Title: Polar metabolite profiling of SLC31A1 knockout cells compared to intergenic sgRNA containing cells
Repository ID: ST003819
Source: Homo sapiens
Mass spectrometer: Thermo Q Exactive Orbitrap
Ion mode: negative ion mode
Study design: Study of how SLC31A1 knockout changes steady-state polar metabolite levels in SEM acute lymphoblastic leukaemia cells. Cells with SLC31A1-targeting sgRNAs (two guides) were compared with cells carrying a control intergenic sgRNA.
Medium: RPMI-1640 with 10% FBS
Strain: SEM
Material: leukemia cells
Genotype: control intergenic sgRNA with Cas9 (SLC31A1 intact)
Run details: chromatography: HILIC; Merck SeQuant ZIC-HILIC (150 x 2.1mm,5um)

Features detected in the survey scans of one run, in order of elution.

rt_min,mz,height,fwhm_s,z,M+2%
3.53,231.051,5.0e5,15,-,-
3.53,178.930,4.7e5,11,-,-
3.53,133.041,3.6e5,15,-,-
3.53,96.977,2.6e5,14,-,-
3.55,153.067,1.3e6,16,-,-
3.55,145.014,1.7e5,6,-,-
3.57,178.985,1.3e6,29,-,-
3.57,327.029,4.8e5,26,-,-
3.59,121.041,1.7e6,19,1,-
3.59,178.985,1.3e6,29,-,-
3.59,888.857,5.3e5,26,1,-
3.59,212.056,3.5e5,26,-,-
3.59,908.841,3.2e5,14,-,-
3.59,195.013,3.0e5,8,-,-
3.59,153.988,2.4e5,7,-,-
3.59,123.011,1.8e5,28,-,-
3.61,107.991,2.3e6,13,-,-
3.61,209.009,1.1e6,14,-,-
3.61,150.998,2.9e5,29,-,-
3.61,283.046,1.9e5,15,-,-
3.61,94.990,1.8e5,8,-,-
3.61,87.045,1.6e5,33,-,-
3.63,886.859,1.3e6,24,-,-
3.63,122.002,1.2e6,36,-,-
3.63,111.056,8.6e5,13,-,-
3.63,147.030,7.2e5,18,-,-
3.63,179.976,3.7e5,19,-,-
3.63,247.046,3.0e5,22,-,-
3.63,125.036,2.9e5,13,-,-
3.63,106.995,2.8e5,8,-,-
3.63,125.978,2.2e5,14,-,-
3.63,192.937,2.1e5,18,-,-
3.63,89.027,2.0e5,21,-,-
3.64,173.018,3.7e5,74,-,-
3.64,165.031,3.7e5,25,-,-
3.64,400.949,3.1e5,17,-,-
3.64,170.991,2.7e5,15,-,-
3.64,187.025,2.4e5,16,-,-
3.64,261.061,2.0e5,17,-,-
3.66,105.019,3.7e5,26,-,-
3.66,81.046,2.9e5,13,-,-
3.66,275.013,2.7e5,23,-,-
3.66,322.981,2.3e5,26,-,-
3.68,151.963,1.4e6,39,-,-
3.68,185.045,5.6e5,24,-,-
3.68,887.862,5.3e5,22,-,-
3.68,414.920,4.3e5,29,-,-
3.68,222.014,2.5e5,34,-,-
3.68,143.962,2.3e5,11,-,-
3.68,98.991,1.9e5,14,-,-
3.70,149.001,7.3e5,11,-,-
3.70,96.999,6.5e5,105,-,-
3.70,152.983,6.4e5,22,-,-
3.70,136.040,5.9e5,21,-,-
3.70,136.990,4.3e5,28,-,-
3.70,301.057,3.9e5,17,-,-
3.70,296.956,2.8e5,9,-,-
3.72,216.933,5.5e5,38,-,-
3.72,129.019,4.4e5,16,-,-
3.72,195.030,3.4e5,22,-,-
3.72,194.007,2.9e5,37,-,-
3.74,152.971,2.0e6,23,-,-
3.74,141.955,9.0e5,13,-,-
3.74,427.172,8.9e5,13,-,-
3.74,168.966,6.1e5,36,-,-
3.74,97.041,4.6e5,6,-,-
3.74,109.041,4.6e5,18,-,-
3.74,149.042,4.0e5,39,-,-
3.74,94.990,2.8e5,9,-,-
3.74,81.988,2.6e5,11,-,-
3.74,199.170,2.2e5,17,-,-
3.74,255.045,2.1e5,5,-,-
3.74,111.045,1.9e5,9,-,-
3.76,876.869,1.0e6,21,1,53
3.76,153.988,5.5e5,10,-,-
3.76,215.056,2.6e5,16,-,-
3.76,151.040,1.8e5,6,-,-
3.78,166.051,9.7e5,15,-,-
3.78,122.002,8.6e5,18,-,-
3.78,139.963,8.5e5,23,-,-
3.78,123.999,8.0e5,21,-,-
3.78,149.000,7.5e5,33,-,-
3.78,118.030,7.4e5,13,-,-
3.78,299.041,4.6e5,17,-,-
3.78,491.883,3.8e5,15,-,-
3.78,147.023,3.2e5,17,-,-
3.78,269.030,2.9e5,13,-,-
3.78,79.019,2.6e5,23,-,-
3.78,96.977,2.5e5,8,-,-
3.78,163.982,1.8e5,11,-,-
3.80,184.062,1.5e6,11,-,-
3.80,426.976,1.2e6,22,-,-
3.80,137.036,9.1e5,18,-,-
3.80,169.008,7.0e5,41,-,-
3.80,127.976,5.0e5,18,-,-
3.80,260.923,4.9e5,32,-,-
3.80,426.889,4.8e5,11,-,-
3.80,448.919,4.6e5,23,-,-
3.80,125.012,3.9e5,16,-,-
3.80,111.990,2.9e5,17,-,-
